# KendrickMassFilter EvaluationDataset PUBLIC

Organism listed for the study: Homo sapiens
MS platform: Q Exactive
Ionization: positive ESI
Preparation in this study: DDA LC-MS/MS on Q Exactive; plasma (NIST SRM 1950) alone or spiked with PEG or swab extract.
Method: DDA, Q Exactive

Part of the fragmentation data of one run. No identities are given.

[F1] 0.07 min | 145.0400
>40%	84.9599 / 122.0193
10-40%	102.9703 / 121.9662
<10%	97.0077 / 120.9810

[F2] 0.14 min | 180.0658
>40%	111.9684 / 129.9792
10-40%	70.9422 / 157.9740 / 165.0423 / 174.9851 / 180.0663
<10%	135.1170 / 138.0556 / 139.9634 / 139.9819 / 140.0467 / 155.9748 / 157.9937

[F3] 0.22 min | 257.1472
>40%	140.0682
10-40%	84.9598 / 216.9512 / 234.9602

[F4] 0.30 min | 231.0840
>40%	231.0841
10-40%	203.0164
<10%	55.9349 / 72.0812 / 84.9598 / 113.9632 / 128.9509 / 146.9613 / 148.0861 / 174.9851 / 179.9711 / 187.0210 / 202.9902 / 213.0007

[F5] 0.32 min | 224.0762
>40%	142.9819 / 171.0132 / 199.0445 / 201.0601
10-40%	116.9662 / 144.9975 / 155.9747 / 173.0288 / 177.9566 / 200.9733
<10%	113.9636 / 116.0705 / 156.9969 / 159.9693

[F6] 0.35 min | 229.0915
>40%	113.9639 / 128.9508 / 141.9588 / 142.9819 / 146.9616 / 159.9693 / 171.0131 / 199.0448 / 201.0599
10-40%	116.9662 / 155.9750 / 177.9576 / 200.9733 / 201.0246

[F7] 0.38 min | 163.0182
>40%	84.9599 / 97.0077 / 125.0027
10-40%	102.9704 / 106.9921 / 120.9810
<10%	78.9975 / 118.9678 / 119.9753 / 134.9728 / 140.0301

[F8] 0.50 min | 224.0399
>40%	116.9663 / 142.9818 / 144.9611 / 155.9750 / 172.9925 / 177.9566 / 199.0444 / 200.9729 / 201.0238 / 201.0601
10-40%	113.9637 / 144.9977 / 159.9695 / 171.0127

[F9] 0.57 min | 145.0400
>40%	84.9598 / 122.0193
10-40%	102.9703
<10%	97.0077 / 120.9809 / 121.9662

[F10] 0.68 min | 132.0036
>40%	72.9374 / 90.9478 / 113.9638 / 122.0193
10-40%	86.0966 / 99.0033 / 108.9584 / 125.9610
<10%	71.9297 / 88.0045 / 88.0233 / 90.9032 / 97.0081 / 107.9504

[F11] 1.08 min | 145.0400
>40%	84.9598 / 122.0193
10-40%	102.9703
<10%	97.0077 / 120.9809 / 121.9662

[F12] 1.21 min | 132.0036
>40%	72.9374 / 90.9477 / 113.9637 / 122.0193
10-40%	86.0965 / 97.0081 / 99.0033 / 108.9583 / 125.9612
<10%	71.9296 / 88.0042 / 90.9033 / 107.9505

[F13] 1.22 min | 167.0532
>40%	84.9598
10-40%	102.9703 / 120.9809
<10%	143.9969 / 167.0536

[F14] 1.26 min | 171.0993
>40%	122.0194 / 150.0143
10-40%	90.9034 / 99.0034 / 125.9611 / 130.9666 / 132.0040 / 148.9771 / 149.9407 / 149.9605
<10%	107.9506 / 130.0396 / 131.9302

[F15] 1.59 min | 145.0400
>40%	84.9599 / 122.0194
10-40%	102.9704
<10%	97.0077 / 120.9810 / 121.9662

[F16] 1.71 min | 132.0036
>40%	72.9375 / 90.9478 / 113.9638 / 122.0194
10-40%	86.0965 / 97.0081 / 99.0034 / 108.9584
<10%	71.9297 / 88.0044 / 89.9400 / 90.9034 / 107.9505 / 125.9612

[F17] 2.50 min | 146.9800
>40%	123.9644 / 124.0150
10-40%	64.9277 / 84.9601 / 88.9527 / 97.0077 / 104.0457 / 122.0192 / 142.0260
<10%	87.0191 / 105.9539 / 120.0445 / 123.0230 / 146.9812

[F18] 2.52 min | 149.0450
>40%	122.0193
10-40%	89.9399 / 97.0075 / 99.0034 / 105.9630 / 107.9507 / 125.9610 / 130.9666 / 132.0036
<10%	67.9352 / 88.9527 / 121.0286 / 139.0779 / 149.0449

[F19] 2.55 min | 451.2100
>40%	451.2154
10-40%	393.2086
<10%	87.9887 / 91.9253 / 91.9308 / 114.8525 / 130.0649 / 134.1574 / 181.0075 / 395.6551

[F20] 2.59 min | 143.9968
>40%	79.0181 / 84.9598 / 88.0232 / 122.0193
10-40%	102.9703 / 120.9809 / 121.9663
<10%	56.9653 / 70.0129 / 85.0397 / 97.0077 / 120.0237

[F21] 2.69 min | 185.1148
>40%	84.9598 / 185.1149
10-40%	102.9702 / 117.9798 / 120.9808 / 143.9968 / 162.0073
<10%	114.9562 / 116.9716 / 161.9702

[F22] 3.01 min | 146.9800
>40%	123.9644 / 124.0150
10-40%	64.9278 / 84.9598 / 87.0191 / 104.0456 / 122.0194
<10%	61.0402 / 97.0077 / 105.9541 / 123.0229 / 142.0255 / 146.9807

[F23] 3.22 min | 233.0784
>40%	233.0785
10-40%	186.1855
<10%	84.9600 / 88.0756 / 104.0125 / 210.9503

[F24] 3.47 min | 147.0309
>40%	123.9645 / 124.0150
10-40%	64.9277 / 84.9598 / 87.0189 / 104.0456 / 122.0197
<10%	88.9528 / 97.0076 / 105.9540 / 123.0227 / 142.0256

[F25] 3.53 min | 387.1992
>40%	387.1987
<10%	68.9681 / 89.0595 / 133.0861 / 190.0458 / 286.2453

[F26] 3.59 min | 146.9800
>40%	123.9645 / 124.0150
10-40%	64.9276 / 84.9599 / 87.0190 / 104.0455
<10%	105.9535 / 122.0194 / 142.0260 / 146.9809

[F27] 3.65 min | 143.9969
>40%	79.0181 / 88.0232
10-40%	56.9653 / 70.0129 / 84.9598 / 121.9661 / 122.0192
<10%	85.0397 / 102.9703 / 120.9808

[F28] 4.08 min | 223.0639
>40%	149.0235
10-40%	155.9751 / 177.9562 / 200.9721 / 223.0639
<10%	57.0705 / 113.9636 / 156.9826 / 159.9693 / 176.9810

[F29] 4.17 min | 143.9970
>40%	79.0181 / 88.0233
10-40%	70.0129 / 84.9599 / 121.9663
<10%	56.9653 / 122.0194

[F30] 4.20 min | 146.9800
>40%	123.9645 / 124.0150
10-40%	64.9277 / 84.9601 / 87.0191 / 104.0454
<10%	61.0402 / 105.9542 / 122.0195 / 142.0261 / 146.9818

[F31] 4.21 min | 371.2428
>40%	371.2412
10-40%	89.0597 / 329.1934
<10%	133.0859 / 314.3589

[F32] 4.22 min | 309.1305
>40%	309.1311
10-40%	59.0497 / 249.1105
<10%	55.0765 / 89.0869 / 107.0859 / 253.1527 / 297.9716

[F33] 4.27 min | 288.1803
>40%	90.9767
10-40%	88.0756 / 220.9348 / 237.9093
<10%	61.0771 / 204.7561 / 214.2155 / 230.2123 / 250.0915 / 260.2232

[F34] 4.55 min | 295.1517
>40%	149.0236
10-40%	171.1388 / 295.1509
<10%	53.9709 / 97.8914 / 212.0519

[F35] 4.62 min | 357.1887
>40%	357.1889
10-40%	317.1348
<10%	90.9769 / 109.9628 / 137.0965 / 187.0584

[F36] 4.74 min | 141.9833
>40%	79.0181 / 88.0233
10-40%	70.0129 / 113.9638
<10%	56.9653 / 72.9375 / 90.9478 / 131.9744

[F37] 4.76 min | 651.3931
>40%	651.3922
10-40%	89.0596
<10%	160.1421 / 372.3739 / 425.9289 / 645.6023

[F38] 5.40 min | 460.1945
>40%	391.1468
10-40%	373.1351 / 392.1498 / 409.1569 / 414.1625
<10%	396.1521

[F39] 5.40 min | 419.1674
>40%	391.1471
10-40%	373.1371 / 392.1532 / 409.1585

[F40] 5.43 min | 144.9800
>40%	121.9663
10-40%	62.9295 / 122.0193
<10%	81.0146 / 84.9599 / 85.0399 / 90.0197 / 103.9556 / 104.0456 / 144.9823

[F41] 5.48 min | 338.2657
>40%	209.1176 / 237.1123 / 338.2663
10-40%	283.1530
<10%	57.0706 / 153.0550 / 181.0506 / 191.1083 / 293.1742

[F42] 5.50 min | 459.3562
>40%	459.3560
10-40%	391.1465
<10%	54.9968 / 69.9006 / 131.0798 / 141.1812 / 184.2394 / 373.1380 / 409.1556

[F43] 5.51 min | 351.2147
>40%	351.2148
10-40%	291.1925
<10%	83.8651 / 108.8673 / 109.1014 / 224.7840

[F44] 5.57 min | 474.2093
>40%	405.1624
10-40%	387.1512 / 406.1647 / 423.1716
<10%	428.1757

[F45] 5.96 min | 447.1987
>40%	401.1671 / 419.1770
10-40%	426.3191
<10%	298.3247 / 365.1469 / 383.1607 / 426.8196 / 437.1883

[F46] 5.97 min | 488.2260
>40%	401.1670 / 419.1776
10-40%	437.1866
<10%	365.1486 / 383.1539 / 402.1701 / 420.1809 / 424.1821 / 442.1933

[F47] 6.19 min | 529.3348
>40%	529.3358
10-40%	319.1364
<10%	89.0600 / 144.0261 / 256.1021 / 471.3290

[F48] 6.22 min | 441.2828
>40%	441.2872
10-40%	369.2253
<10%	61.0727 / 87.0442 / 121.0743 / 149.9014 / 171.0143 / 183.1926 / 184.0737 / 296.7097 / 411.8233 / 420.3202

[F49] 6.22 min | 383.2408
>40%	383.2390
<10%	87.0440 / 91.9288 / 308.8988

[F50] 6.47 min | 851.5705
>40%	851.5710
10-40%	184.0734
<10%	83.0147 / 89.0599 / 91.9266 / 243.9508 / 275.8697 / 283.2635 / 284.2666 / 285.2694 / 426.9132 / 543.9585 / 595.3344 / 694.1094

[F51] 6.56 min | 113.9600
>40%	71.0294
10-40%	72.9374 / 80.0346 / 90.0008 / 91.0009 / 99.0061
<10%	90.9478 / 100.0060 / 100.0243

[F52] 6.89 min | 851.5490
>40%	184.0736
10-40%	86.0966 / 851.5491
<10%	185.0780 / 444.2587

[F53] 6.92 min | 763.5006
>40%	184.0736
10-40%	86.0967 / 185.0770 / 763.4996
<10%	186.0778

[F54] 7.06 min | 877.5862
>40%	184.0734 / 877.5858
10-40%	86.0966 / 146.9816
<10%	95.0860 / 99.9243 / 145.1271 / 228.2048 / 550.1063

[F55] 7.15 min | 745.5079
>40%	184.0735 / 745.5081
<10%	86.0966 / 89.0600 / 185.0780

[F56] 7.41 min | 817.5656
>40%	184.0735
10-40%	86.0966 / 185.0775 / 817.5652
<10%	125.0000

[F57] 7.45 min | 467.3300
>40%	467.3308
10-40%	89.0593
<10%	59.0609 / 91.9253 / 437.0947

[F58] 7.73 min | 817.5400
>40%	184.0734
10-40%	86.0967 / 185.0780

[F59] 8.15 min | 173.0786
>40%	130.0612 / 173.0788
10-40%	149.9406
<10%	90.9033 / 131.0645

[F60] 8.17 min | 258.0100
>40%	87.9771 / 104.0083
10-40%	80.9479 / 90.9767 / 105.0040 / 147.0141 / 190.0201
<10%	148.0093
